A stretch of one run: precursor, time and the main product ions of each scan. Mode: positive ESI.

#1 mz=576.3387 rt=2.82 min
(119.0859,25)
(133.0645,5)
(184.0739,5)
(263.1323,10)
(397.2025,12)
(411.1773,4)
(531.2729,100)
(540.4553,5)
(558.4551,21)
(576.3341,94)

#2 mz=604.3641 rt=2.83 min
(74.0984,11)
(323.2772,19)
(324.2795,16)
(325.2764,19)
(326.2715,14)
(487.2827,10)
(531.2777,10)
(546.3466,20)
(569.4473,4)
(604.3597,100)

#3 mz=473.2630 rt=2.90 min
(59.0618,23)
(195.0510,5)
(301.1340,7)
(413.2561,11)
(455.3582,17)
(455.3824,12)
(471.7626,2)
(473.2628,100)

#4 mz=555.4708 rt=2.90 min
(223.0627,19)
(224.0623,14)
(267.9991,11)
(281.0486,13)
(282.0515,15)
(355.0688,31)
(356.0701,61)
(371.1021,45)
(372.1016,100)
(555.4667,32)

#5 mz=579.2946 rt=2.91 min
(59.0636,6)
(300.1896,2)
(301.1399,100)
(543.4719,3)
(561.4767,8)
(561.5120,3)
(579.2902,21)

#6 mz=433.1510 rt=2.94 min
(59.0614,7)
(119.0872,10)
(135.0818,26)
(223.0438,20)
(244.9972,14)
(321.0336,40)
(377.0907,100)
(416.2081,41)
(416.2182,41)
(416.2264,18)

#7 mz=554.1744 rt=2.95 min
(207.0314,8)
(223.0632,26)
(266.9977,19)
(281.0513,20)
(297.0819,5)
(355.0699,73)
(371.1017,100)
(519.1418,7)
(537.1492,10)
(554.1755,29)

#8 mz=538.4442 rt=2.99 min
(104.1066,18)
(184.0725,100)
(355.3187,6)
(391.3541,6)
(457.4109,5)
(485.4018,7)
(503.4119,29)
(520.3781,58)
(521.4215,83)
(538.4506,4)

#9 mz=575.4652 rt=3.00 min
(149.0218,7)
(205.0881,3)
(279.1613,10)
(280.1584,7)
(335.1805,4)
(377.0897,9)
(433.1567,30)
(539.4443,4)
(557.4626,21)
(575.4615,100)

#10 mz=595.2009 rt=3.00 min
(59.0630,15)
(317.1172,9)
(524.4517,5)
(542.4708,7)
(559.4501,5)
(560.4619,10)
(560.4820,19)
(577.4855,13)
(578.4833,23)
(595.2029,100)

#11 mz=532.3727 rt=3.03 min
(119.0856,97)
(120.0885,39)
(133.0650,22)
(263.1298,14)
(264.1326,14)
(307.1183,11)
(398.2038,18)
(412.1867,19)
(473.3021,41)
(532.3734,100)

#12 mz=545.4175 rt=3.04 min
(165.0313,3)
(183.0408,10)
(229.0023,27)
(321.2373,2)
(379.1081,10)
(435.1670,87)
(545.4119,100)

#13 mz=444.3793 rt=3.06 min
(59.0635,25)
(139.1070,2)
(185.1129,4)
(363.3613,6)
(381.3681,3)
(391.3720,7)
(408.3972,3)
(409.2962,3)
(409.3654,10)
(444.3775,100)

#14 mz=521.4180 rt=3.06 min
(184.0706,8)
(223.1661,5)
(391.3481,4)
(468.4013,4)
(486.3916,4)
(503.3931,6)
(503.4204,14)
(504.4125,23)
(505.1062,6)
(521.4222,100)

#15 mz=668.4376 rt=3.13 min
(59.0624,43)
(309.2055,41)
(310.2097,45)
(323.2235,72)
(324.2307,63)
(608.3471,27)
(608.3994,88)
(608.4985,100)
(651.3118,49)
(651.3444,25)

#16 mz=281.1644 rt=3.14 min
(57.0738,4)
(123.0320,5)
(149.0226,62)
(150.0265,78)
(151.0285,100)
(205.0814,5)
(206.0910,16)
(207.0893,24)
(263.2308,4)
(281.1647,30)

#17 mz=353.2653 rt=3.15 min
(59.0639,2)
(74.0994,4)
(75.1051,3)
(83.0840,1)
(249.1790,3)
(270.1047,4)
(321.2697,2)
(335.3007,1)
(353.2662,100)

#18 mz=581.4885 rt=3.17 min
(59.0631,71)
(301.1423,35)
(302.1478,37)
(303.1522,72)
(303.2529,24)
(528.4809,26)
(545.4855,100)
(546.4836,83)
(563.4684,98)
(564.5280,20)

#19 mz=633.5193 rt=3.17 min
(59.0632,7)
(353.1954,1)
(353.2159,2)
(507.9717,1)
(592.4420,3)
(597.4354,2)
(615.4384,3)
(615.4654,2)
(616.1699,17)
(633.5189,100)

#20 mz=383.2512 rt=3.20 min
(301.1375,6)
(323.2255,100)
(324.2256,3)
(341.2377,5)
(383.2518,90)

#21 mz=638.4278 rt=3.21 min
(59.0620,11)
(465.0003,1)
(581.2538,1)
(582.2360,3)
(582.2605,2)
(603.0828,1)
(621.2888,2)
(621.3234,4)
(621.5320,1)
(638.4263,100)

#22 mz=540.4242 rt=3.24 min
(165.0905,10)
(191.1066,21)
(211.0973,9)
(253.1065,33)
(271.1173,11)
(400.9917,10)
(487.4074,12)
(505.4266,25)
(523.4085,100)
(540.4264,98)

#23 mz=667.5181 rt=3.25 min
(309.2094,17)
(323.2265,11)
(327.2181,1)
(383.2498,3)
(415.2937,1)
(607.4982,8)
(650.5113,1)
(667.5182,100)

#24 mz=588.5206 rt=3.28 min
(245.2246,16)
(263.2347,40)
(281.2475,100)
(299.2589,33)
(535.4770,22)
(553.4860,18)
(571.3865,10)
(571.3972,10)
(571.4461,22)
(571.5046,78)

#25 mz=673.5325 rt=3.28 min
(329.2429,100)
(367.2818,19)
(389.2679,6)
(399.2443,3)
(548.0368,3)
(613.4310,5)
(613.5015,6)
(638.4568,4)
(656.4755,3)
(673.5305,97)

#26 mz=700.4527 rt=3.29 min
(184.0720,5)
(517.3800,11)
(599.4625,4)
(640.1514,4)
(640.3103,4)
(641.3655,4)
(641.3865,14)
(659.2895,40)
(683.5323,5)
(700.4545,100)

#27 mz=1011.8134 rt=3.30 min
(309.2035,2)
(635.4747,2)
(635.5013,2)
(653.5093,4)
(667.5181,45)
(667.5674,2)
(727.5303,8)
(727.5663,2)
(951.6927,7)
(1011.8104,100)

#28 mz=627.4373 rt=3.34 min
(59.0628,5)
(301.1419,4)
(349.2952,3)
(413.2657,3)
(567.2233,3)
(567.2379,3)
(567.3253,3)
(567.3647,4)
(591.3608,2)
(627.4376,100)

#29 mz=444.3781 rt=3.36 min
(59.0626,30)
(185.1173,2)
(310.2129,2)
(311.2961,2)
(323.2271,2)
(324.2256,5)
(381.3692,3)
(391.3647,2)
(409.3713,2)
(444.3798,100)

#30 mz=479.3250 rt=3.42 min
(59.0629,9)
(88.0768,4)
(88.1123,100)
(89.0741,3)
(89.1156,24)
(176.0704,3)
(419.2011,2)
(443.3721,7)
(461.3849,20)
(479.3255,40)

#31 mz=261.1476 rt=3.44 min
(98.9794,91)
(98.9918,14)
(99.9764,68)
(140.0003,43)
(141.0058,26)
(158.9907,9)
(159.0281,100)
(220.0555,43)
(243.0966,45)
(243.2089,45)

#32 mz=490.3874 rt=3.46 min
(83.0850,3)
(83.0921,3)
(100.1123,58)
(113.1314,2)
(143.0706,2)
(313.2907,2)
(417.2165,3)
(430.3383,3)
(455.3336,11)
(490.3932,100)

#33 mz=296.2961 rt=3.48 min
(121.0269,3)
(149.0225,100)
(205.0865,19)
(279.1586,21)
(296.2953,16)

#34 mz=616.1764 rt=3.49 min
(245.2313,3)
(317.2638,1)
(557.1464,4)
(557.1732,9)
(557.2087,2)
(581.0917,1)
(599.4106,2)
(599.4988,1)
(616.1763,100)

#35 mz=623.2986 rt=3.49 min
(59.0624,8)
(451.2360,3)
(563.2412,2)
(606.3746,3)
(606.4807,1)
(606.5067,3)
(623.3011,100)

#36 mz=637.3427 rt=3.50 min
(353.1896,25)
(393.0803,16)
(447.9650,11)
(463.9860,11)
(525.1732,17)
(525.2137,13)
(526.0180,27)
(542.0431,27)
(581.2537,100)
(602.0795,11)

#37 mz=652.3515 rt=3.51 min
(88.1128,16)
(133.0985,3)
(227.2039,3)
(261.1154,5)
(617.4807,1)
(635.1982,1)
(635.3014,1)
(635.3565,2)
(635.3886,2)
(652.3542,100)

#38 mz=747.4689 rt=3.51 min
(177.0896,6)
(276.0988,15)
(506.1888,25)
(562.2548,47)
(600.3246,8)
(618.3137,100)
(674.3758,39)
(730.4415,19)
(730.4669,7)
(747.4778,41)

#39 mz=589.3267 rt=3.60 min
(59.0623,10)
(311.2501,1)
(383.3423,1)
(529.3048,1)
(531.2670,1)
(571.3865,1)
(571.4539,1)
(572.3588,1)
(572.5085,1)
(589.3267,100)

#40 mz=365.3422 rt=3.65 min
(59.0647,9)
(67.0568,19)
(109.1016,96)
(149.0244,20)
(203.0478,7)
(239.2338,13)
(320.2952,100)
(347.2891,9)
(347.3487,7)
(348.2026,11)

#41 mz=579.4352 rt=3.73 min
(301.1391,100)
(543.4726,2)
(561.4863,14)
(579.4380,98)

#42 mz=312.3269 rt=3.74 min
(57.0752,3)
(60.0793,3)
(149.0200,2)
(165.0977,2)
(242.2500,3)
(256.2655,22)
(295.1817,3)
(295.1984,4)
(295.2275,1)
(312.3259,100)

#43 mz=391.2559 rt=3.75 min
(71.0867,3)
(113.1318,3)
(149.0230,100)
(167.0330,15)
(261.1469,3)
(279.1579,9)

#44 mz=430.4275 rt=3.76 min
(88.1099,6)
(237.2171,6)
(237.2331,6)
(307.2968,11)
(311.3006,8)
(359.3722,7)
(377.3604,8)
(377.3839,47)
(395.3832,100)
(413.3721,26)

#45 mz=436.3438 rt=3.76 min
(149.0227,20)
(167.0303,4)
(184.0731,2)
(377.1262,13)
(391.2820,37)
(401.3271,9)
(418.3500,2)
(418.3850,4)
(419.3774,13)
(436.3456,100)

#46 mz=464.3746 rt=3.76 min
(74.0969,49)
(165.0869,9)
(181.0231,11)
(343.0159,9)
(423.3148,58)
(429.0838,15)
(446.3764,14)
(447.1209,8)
(447.2877,87)
(464.3775,100)

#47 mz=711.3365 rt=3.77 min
(59.0627,7)
(321.2274,3)
(413.2430,2)
(414.2665,11)
(433.3492,4)
(433.3693,10)
(538.0200,15)
(616.0496,2)
(651.3635,11)
(711.3394,100)

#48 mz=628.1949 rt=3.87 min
(223.0625,24)
(266.9983,19)
(281.0500,17)
(341.0166,17)
(355.0698,86)
(371.1012,100)
(429.0890,16)
(445.1180,30)
(593.1583,9)
(628.1939,75)

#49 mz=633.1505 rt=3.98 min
(184.0722,5)
(358.0654,1)
(358.0855,1)
(359.0683,2)
(360.0759,1)
(374.1019,2)
(434.0713,2)
(498.1367,2)
(616.1773,4)
(633.1510,100)

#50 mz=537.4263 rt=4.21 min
(59.0628,12)
(281.0552,1)
(282.0591,2)
(477.3142,1)
(477.3492,1)
(479.3608,1)
(535.7200,1)
(537.4258,100)

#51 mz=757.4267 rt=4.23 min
(59.0642,3)
(184.0712,12)
(367.2439,6)
(413.2712,2)
(697.3610,3)
(697.4113,4)
(739.5007,7)
(739.5392,3)
(755.1429,2)
(757.4277,100)

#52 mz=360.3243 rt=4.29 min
(105.0349,7)
(163.0759,37)
(301.1343,6)
(302.1524,3)
(325.2719,2)
(325.3096,3)
(343.0942,2)
(343.1553,11)
(343.2057,3)
(360.3238,100)

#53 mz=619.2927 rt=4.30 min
(117.0072,1)
(321.2473,1)
(339.2459,2)
(361.1637,3)
(507.1822,1)
(533.1968,1)
(533.2281,1)
(563.2344,2)
(589.2891,14)
(619.2940,100)

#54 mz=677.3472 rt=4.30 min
(59.0624,9)
(397.2970,2)
(398.3084,2)
(579.5631,3)
(616.1913,2)
(617.1826,31)
(617.3713,4)
(617.4173,1)
(617.4476,5)
(677.3505,100)

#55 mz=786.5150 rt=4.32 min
(59.0624,5)
(184.0728,29)
(396.2918,2)
(414.2572,3)
(726.4973,2)
(768.5491,14)
(783.9600,3)
(786.5170,100)

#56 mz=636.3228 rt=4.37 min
(563.2324,3)
(589.2830,11)
(619.2951,100)
(636.3231,14)

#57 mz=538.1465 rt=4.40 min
(207.0310,41)
(223.0621,100)
(281.0494,89)
(297.0811,11)
(299.0599,18)
(397.3680,4)
(415.0363,3)
(503.1059,10)
(521.1176,47)
(538.1427,43)

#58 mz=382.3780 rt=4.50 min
(59.0622,26)
(102.1267,21)
(103.0885,6)
(103.1305,8)
(104.0725,17)
(324.3273,10)
(348.3328,5)
(365.2964,6)
(365.3535,10)
(382.3786,100)

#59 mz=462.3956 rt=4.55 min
(166.0837,6)
(179.0006,8)
(203.1049,5)
(247.0633,5)
(427.2505,100)
(427.3430,5)
(427.3677,6)
(444.3852,70)
(445.2687,5)
(462.3949,69)

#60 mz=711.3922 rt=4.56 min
(59.0622,5)
(321.2510,2)
(433.3695,2)
(447.1802,2)
(528.4233,2)
(538.0146,3)
(652.4031,3)
(652.4219,3)
(653.3406,4)
(711.3900,100)

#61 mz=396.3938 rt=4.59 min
(59.0626,100)
(117.1048,3)
(118.1276,3)
(321.3219,3)
(338.3421,12)
(379.3526,2)
(396.3960,99)

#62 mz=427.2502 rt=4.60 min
(88.1160,2)
(164.9869,4)
(165.0899,8)
(179.0008,15)
(194.9963,5)
(247.0653,6)
(263.0638,2)
(367.0641,3)
(409.3570,3)
(427.2506,100)

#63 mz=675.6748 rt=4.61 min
(184.0733,100)
(185.0758,33)
(186.0757,15)
(285.1727,4)
(321.3112,4)
(338.3430,46)
(397.2871,3)
(657.5090,4)
(657.5500,4)
(675.6806,11)

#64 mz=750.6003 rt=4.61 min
(301.1407,3)
(360.3277,4)
(413.2690,100)
(750.5900,13)

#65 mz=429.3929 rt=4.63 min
(57.0753,5)
(59.0621,7)
(88.1155,6)
(109.1017,53)
(165.0898,28)
(267.2665,6)
(393.3675,46)
(393.3914,5)
(411.3861,100)
(429.3989,7)

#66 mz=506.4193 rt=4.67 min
(88.0778,14)
(88.1131,100)
(321.0459,14)
(377.0768,15)
(377.0982,27)
(433.1494,21)
(433.2486,13)
(489.2149,33)
(489.3092,14)
(489.3255,35)

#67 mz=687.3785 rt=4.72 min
(359.1939,2)
(627.3176,100)
(645.2714,3)
(645.3205,17)
(646.2988,31)

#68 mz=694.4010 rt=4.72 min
(74.0973,8)
(335.1781,2)
(453.1198,3)
(509.1825,11)
(565.2493,7)
(579.5325,13)
(621.3101,78)
(694.3975,100)

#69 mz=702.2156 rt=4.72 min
(223.0628,13)
(281.0510,18)
(297.0825,10)
(341.0184,28)
(355.0697,62)
(371.0993,57)
(429.0889,43)
(445.1168,45)
(667.1782,14)
(702.2114,100)

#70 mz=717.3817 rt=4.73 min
(97.0754,30)
(184.0720,29)
(507.4864,3)
(519.4901,2)
(519.5118,3)
(644.2772,4)
(644.3011,8)
(699.5538,12)
(699.5858,3)
(717.3774,100)

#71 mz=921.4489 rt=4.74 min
(301.1422,15)
(643.2902,100)
(921.4449,62)

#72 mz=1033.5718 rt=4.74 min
(413.2657,40)
(643.2897,77)
(1033.5725,100)

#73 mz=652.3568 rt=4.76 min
(279.1198,3)
(279.2267,3)
(335.1710,4)
(509.1884,17)
(525.4580,11)
(543.4700,4)
(565.2417,16)
(621.3066,100)
(635.5070,4)
(652.3572,58)

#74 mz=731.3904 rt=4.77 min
(111.0909,77)
(184.0739,36)
(463.3314,14)
(621.2911,5)
(621.3181,6)
(643.2979,6)
(673.5327,7)
(713.4854,100)
(713.5523,9)
(714.5597,10)

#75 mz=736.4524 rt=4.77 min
(116.0260,4)
(116.1441,58)
(184.0775,5)
(547.4803,10)
(621.3081,10)
(622.3301,5)
(623.3220,24)
(719.4978,6)
(719.5691,5)
(736.4542,100)

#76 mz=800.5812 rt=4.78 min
(184.0729,19)
(782.5673,100)
(800.5755,69)

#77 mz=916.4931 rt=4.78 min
(509.1860,6)
(565.2462,9)
(621.3097,100)
(638.3361,38)
(916.4803,10)

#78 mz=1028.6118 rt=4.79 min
(391.2831,2)
(509.1860,4)
(565.2452,8)
(621.3087,100)
(638.3350,46)
(1028.6055,21)

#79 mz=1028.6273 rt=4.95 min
(391.2828,19)
(509.1826,2)
(565.2507,7)
(621.3109,100)
(638.3369,44)
(1028.6172,52)

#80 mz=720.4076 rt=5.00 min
(100.1124,5)
(184.0726,49)
(185.0756,7)
(301.1432,3)
(441.3031,5)
(442.2996,13)
(465.3448,15)
(466.3492,22)
(702.5550,7)
(720.4183,100)

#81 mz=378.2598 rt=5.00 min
(100.1115,100)
(262.0497,6)
(279.0862,7)
(279.1637,3)
(297.0121,12)
(343.3150,4)
(361.2828,4)
(361.3042,4)

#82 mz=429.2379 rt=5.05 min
(59.0633,5)
(137.0976,8)
(149.0956,5)
(163.1095,10)
(165.0904,90)
(179.0970,3)
(205.1308,5)
(383.3161,2)
(429.2430,100)

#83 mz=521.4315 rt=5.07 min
(59.0619,12)
(88.1132,8)
(102.1299,2)
(130.1612,1)
(184.0701,2)
(228.2041,1)
(403.3576,3)
(503.3947,2)
(504.2987,2)
(521.4274,100)

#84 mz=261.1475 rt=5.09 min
(98.9751,100)
(99.9767,6)
(140.0029,37)
(158.9970,16)
(159.0326,16)
(159.9970,16)
(160.0358,59)
(244.1122,39)

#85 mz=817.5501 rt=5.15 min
(163.1104,3)
(184.0708,3)
(219.1724,6)
(576.2685,9)
(632.3341,14)
(688.3971,29)
(744.4535,9)
(800.5067,2)
(800.5384,1)
(817.5593,100)

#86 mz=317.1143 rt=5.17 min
(59.0681,3)
(88.1087,3)
(98.9737,8)
(256.9657,23)
(268.1611,10)
(300.1412,11)
(300.2684,11)
(317.1190,100)

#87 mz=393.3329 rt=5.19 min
(71.0874,5)
(149.0231,100)
(150.0258,90)
(151.0292,50)
(167.0352,9)
(168.0359,13)
(169.0376,8)
(280.1596,9)
(281.1647,14)
(376.2548,7)

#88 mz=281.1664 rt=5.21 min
(121.0287,5)
(122.0304,3)
(123.0335,4)
(149.0228,65)
(150.0255,80)
(151.0279,100)
(205.0843,6)
(206.0915,10)
(207.0894,15)
(281.1679,34)

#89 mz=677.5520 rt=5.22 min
(124.9982,1)
(184.0723,42)
(185.0754,15)
(186.0768,7)
(659.5366,2)
(677.5474,100)

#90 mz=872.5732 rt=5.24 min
(184.0752,2)
(639.4637,1)
(689.5070,11)
(697.5351,2)
(698.5259,5)
(698.5513,1)
(699.5430,1)
(813.5046,11)
(854.6182,2)
(872.5790,100)

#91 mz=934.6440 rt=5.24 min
(471.2402,6)
(527.2955,10)
(581.2385,6)
(637.3036,7)
(675.3470,5)
(693.3635,13)
(731.4122,9)
(749.4290,21)
(805.4816,7)
(934.6384,100)

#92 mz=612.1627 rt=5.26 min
(207.0311,10)
(223.0637,19)
(266.9969,6)
(281.0490,100)
(297.0821,52)
(299.0644,9)
(355.0686,71)
(373.0776,11)
(595.1434,25)
(612.1635,64)

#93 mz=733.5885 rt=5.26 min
(184.0724,23)
(675.5439,100)
(733.5872,34)

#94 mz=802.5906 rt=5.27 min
(184.0727,18)
(784.5836,100)
(802.5941,65)

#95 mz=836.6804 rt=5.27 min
(165.0904,57)
(184.0713,4)
(429.3723,93)
(446.4021,12)
(494.4875,3)
(576.5027,10)
(777.4378,3)
(777.4901,3)
(818.6010,14)
(836.6691,100)

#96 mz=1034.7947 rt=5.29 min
(514.4590,4)
(638.4479,13)
(644.2910,3)
(697.5209,100)
(698.5255,9)
(1034.7909,71)

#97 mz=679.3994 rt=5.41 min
(59.0627,14)
(124.9999,2)
(184.0727,100)
(185.0753,17)
(621.3517,14)

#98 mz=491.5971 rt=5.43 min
(59.0619,5)
(100.1104,10)
(101.1095,1)
(165.0945,4)
(166.0930,8)
(392.2733,3)
(430.3640,4)
(431.3307,5)
(432.3661,5)
(491.6008,100)

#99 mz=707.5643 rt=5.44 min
(429.2433,1)
(494.4765,1)
(494.4966,2)
(500.4696,1)
(500.4993,1)
(518.4764,1)
(524.5006,13)
(648.4866,20)
(690.2637,1)
(707.5669,100)

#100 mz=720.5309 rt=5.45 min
(184.0733,3)
(500.4836,6)
(518.4948,7)
(519.4937,1)
(621.3500,2)
(680.4438,2)
(690.9883,6)
(691.4975,1)
(718.2465,2)
(720.5323,100)

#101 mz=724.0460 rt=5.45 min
(146.9814,3)
(165.0912,6)
(429.3728,7)
(500.4858,3)
(518.4952,2)
(540.4747,86)
(541.4786,41)
(664.4670,100)
(665.4720,69)
(724.0419,10)

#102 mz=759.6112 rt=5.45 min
(184.0736,25)
(701.5585,100)

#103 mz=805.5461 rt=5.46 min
(184.0712,5)
(413.2747,4)
(540.4686,7)
(622.4965,6)
(664.4670,18)
(723.5369,70)
(746.4910,4)
(787.5695,3)
(787.5989,5)
(805.5513,100)

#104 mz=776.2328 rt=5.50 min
(281.0511,22)
(297.0820,9)
(341.0182,19)
(355.0703,48)
(371.1014,56)
(429.0890,29)
(445.1203,33)
(503.1076,22)
(741.1962,25)
(776.2327,100)

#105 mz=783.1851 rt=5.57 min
(184.0730,13)
(185.0713,2)
(664.4755,2)
(723.5076,3)
(723.5290,4)
(723.5524,3)
(724.5195,2)
(765.5544,6)
(765.5797,2)
(783.1917,100)

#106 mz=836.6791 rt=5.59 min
(165.0904,29)
(184.0725,12)
(429.3728,48)
(446.4005,6)
(778.5370,100)
(818.6054,10)

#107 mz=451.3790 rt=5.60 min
(151.0754,10)
(163.0789,9)
(165.0915,13)
(177.0970,11)
(191.1063,8)
(373.3184,9)
(391.3204,8)
(409.3223,14)
(409.3370,21)
(451.3766,100)

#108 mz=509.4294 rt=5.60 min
(59.0623,100)
(118.0893,19)
(119.0288,51)
(263.2520,38)
(293.2093,81)
(451.3773,38)
(451.4006,63)
(491.4489,13)
(491.4833,85)
(492.4256,39)

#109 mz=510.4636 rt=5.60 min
(59.0630,17)
(452.4135,3)
(469.3344,8)
(475.4657,1)
(492.4731,2)
(493.3739,2)
(493.4124,2)
(493.4573,2)
(493.4801,1)
(510.4620,100)

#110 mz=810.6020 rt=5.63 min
(184.0730,11)
(339.2916,1)
(625.5185,10)
(627.4978,1)
(651.5385,1)
(712.5509,1)
(751.4251,1)
(792.5884,23)
(810.5937,100)

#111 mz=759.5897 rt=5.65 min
(184.0728,100)
(185.0767,12)
(701.5581,63)
(711.5375,5)
(757.1454,7)

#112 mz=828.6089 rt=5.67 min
(184.0720,21)
(645.4911,3)
(769.4729,3)
(810.5957,100)

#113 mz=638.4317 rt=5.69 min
(88.1135,7)
(223.0599,2)
(271.2081,3)
(279.1108,4)
(335.1778,5)
(453.1283,5)
(509.1863,24)
(565.2443,16)
(621.3085,100)
(638.4295,40)

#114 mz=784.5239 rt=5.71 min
(184.0722,42)
(219.1735,100)
(482.3466,3)
(584.5017,3)
(601.5060,3)
(643.4807,4)
(728.4600,3)
(766.5700,38)
(767.5331,8)
(782.0628,3)

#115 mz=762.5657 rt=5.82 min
(184.0727,12)
(185.0770,1)
(577.5217,12)
(621.4889,14)
(704.5497,4)
(762.5609,100)

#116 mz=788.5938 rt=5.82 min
(184.0728,14)
(603.5350,9)
(730.5391,100)
(788.5920,53)

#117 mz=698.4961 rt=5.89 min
(119.0852,36)
(267.2701,24)
(413.3296,63)
(518.4924,34)
(529.3902,21)
(536.4991,23)
(547.4008,100)
(638.1611,28)
(681.4557,61)
(681.4842,80)

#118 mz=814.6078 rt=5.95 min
(184.0730,12)
(756.5542,100)
(814.6064,32)

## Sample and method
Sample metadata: material: pooled human plasma standard; run type: standard; method: QTOF positive mode
Data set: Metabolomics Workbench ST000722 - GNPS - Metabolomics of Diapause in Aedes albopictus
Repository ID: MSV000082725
